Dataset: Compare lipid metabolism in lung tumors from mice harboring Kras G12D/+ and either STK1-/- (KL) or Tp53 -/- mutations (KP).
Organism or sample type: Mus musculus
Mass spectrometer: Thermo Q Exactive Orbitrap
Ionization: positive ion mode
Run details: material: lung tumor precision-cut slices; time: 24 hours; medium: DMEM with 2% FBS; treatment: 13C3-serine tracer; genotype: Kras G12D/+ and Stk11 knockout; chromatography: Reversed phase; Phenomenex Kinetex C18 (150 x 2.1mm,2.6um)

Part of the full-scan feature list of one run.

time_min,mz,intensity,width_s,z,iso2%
12.70,647.503,2.6e6,5,1,-
12.70,931.807,1.4e6,13,-,-
12.70,936.750,1.2e6,9,-,-
12.70,742.538,9.0e5,6,-,-
12.70,1537.140,7.4e5,9,-,-
12.70,1607.220,7.2e5,7,-,-
12.70,793.702,6.7e5,4,-,-
12.71,1580.200,1.0e6,6,-,-
12.71,736.612,7.1e5,13,-,-
12.72,1549.196,1.4e6,8,-,-
12.72,1006.879,7.9e5,12,-,-
12.72,823.668,7.6e5,8,-,-
12.72,1562.211,6.4e5,5,-,-
12.72,745.669,1.0e6,17,-,-
12.73,774.541,4.8e6,8,1,-
12.73,1504.111,4.6e6,5,1,62
12.73,802.574,3.2e6,6,1,-
12.73,1541.171,3.1e6,8,-,-
12.73,611.540,2.2e6,6,1,-
12.73,800.556,1.9e6,10,1,-
12.73,1582.216,1.8e6,9,1,-
12.73,788.543,9.3e5,5,-,-
12.73,655.566,7.9e5,4,-,-
12.73,715.529,7.0e5,3,-,-
12.74,1496.162,4.8e6,8,-,-
12.74,755.568,3.2e6,2,-,-
12.74,1498.165,2.4e6,12,-,-
12.74,591.498,2.2e6,7,-,-
12.74,1530.123,1.9e6,10,1,53
12.74,687.629,1.4e6,4,-,-
12.75,1600.225,2.6e6,6,1,-
12.75,911.825,1.8e6,38,-,-
12.75,1491.155,1.3e6,8,-,-
12.75,1534.215,1.1e6,6,-,-
12.75,1481.116,9.6e5,5,1,-
12.75,876.669,9.4e5,5,-,-
12.75,816.588,8.8e5,5,-,-
12.75,1495.151,8.6e5,7,-,-
12.76,732.590,6.9e6,13,1,-
12.76,541.483,3.9e6,5,1,-
12.76,811.749,1.9e6,13,-,-
12.76,821.589,1.9e6,6,-,-
12.76,975.821,1.1e6,18,1,-
12.76,863.827,9.5e5,8,-,-
12.76,620.525,8.7e5,6,-,-
12.76,932.810,8.3e5,13,-,-
12.76,1538.203,7.6e5,8,-,-
12.77,641.514,7.1e6,5,1,13
12.77,599.610,6.3e6,5,1,-
12.77,893.832,5.8e6,17,1,27
12.77,950.820,4.4e6,27,1,-
12.77,882.755,2.3e6,23,1,-
12.77,855.784,2.0e6,17,-,-
12.77,663.495,1.9e6,4,-,-
12.77,791.613,1.5e6,2,-,-
12.77,929.800,7.2e5,23,1,-
12.77,592.502,6.6e5,8,-,-
12.78,563.464,3.5e6,5,1,-
12.78,623.503,2.8e6,6,1,-
12.78,1548.251,9.1e5,7,-,-
12.78,1591.187,8.1e5,4,-,-
12.78,1625.228,6.1e5,4,-,-
12.79,581.600,6.7e6,5,1,-
12.79,780.586,4.6e6,6,-,-
12.79,935.822,1.3e6,11,-,-
12.79,1498.121,1.1e6,6,-,-
12.79,596.525,1.4e6,6,-,-
12.79,561.487,1.3e6,5,-,-
12.79,639.496,1.2e6,4,1,-
12.80,1550.210,7.6e6,6,1,51
12.80,910.822,3.1e6,32,-,-
12.80,888.647,2.3e6,13,-,-
12.80,807.634,2.1e6,6,1,-
12.80,846.637,2.0e6,6,1,-
12.80,933.813,1.5e6,16,-,-
12.80,702.320,1.2e6,3,-,-
12.80,858.754,8.8e5,15,-,-
12.80,782.650,8.7e5,8,-,-
12.80,597.528,8.6e5,6,-,-
12.80,1535.221,8.4e5,8,-,-
12.80,578.513,7.5e5,8,-,-
12.81,1522.177,3.2e6,14,1,-
12.81,605.550,3.1e6,6,-,-
12.81,1542.179,2.1e6,8,1,-
12.81,532.439,1.6e6,5,-,-
12.81,850.631,1.6e6,10,1,-
12.81,1499.124,1.4e6,4,1,69
12.81,1510.167,6.6e5,4,-,-
12.81,613.555,6.4e5,4,-,-
12.82,515.413,2.4e6,5,-,-
12.82,731.578,2.1e6,6,-,-
12.82,1566.183,1.6e6,5,1,56
12.82,1492.129,1.2e6,5,1,-
12.82,601.509,1.2e6,3,-,-
12.82,912.833,1.2e6,10,-,-
12.82,826.571,1.1e6,6,-,-
12.82,533.442,9.3e5,4,-,-
12.82,1611.253,8.9e5,4,-,-
12.82,896.805,7.2e5,13,-,-
12.82,637.551,6.6e5,3,-,-
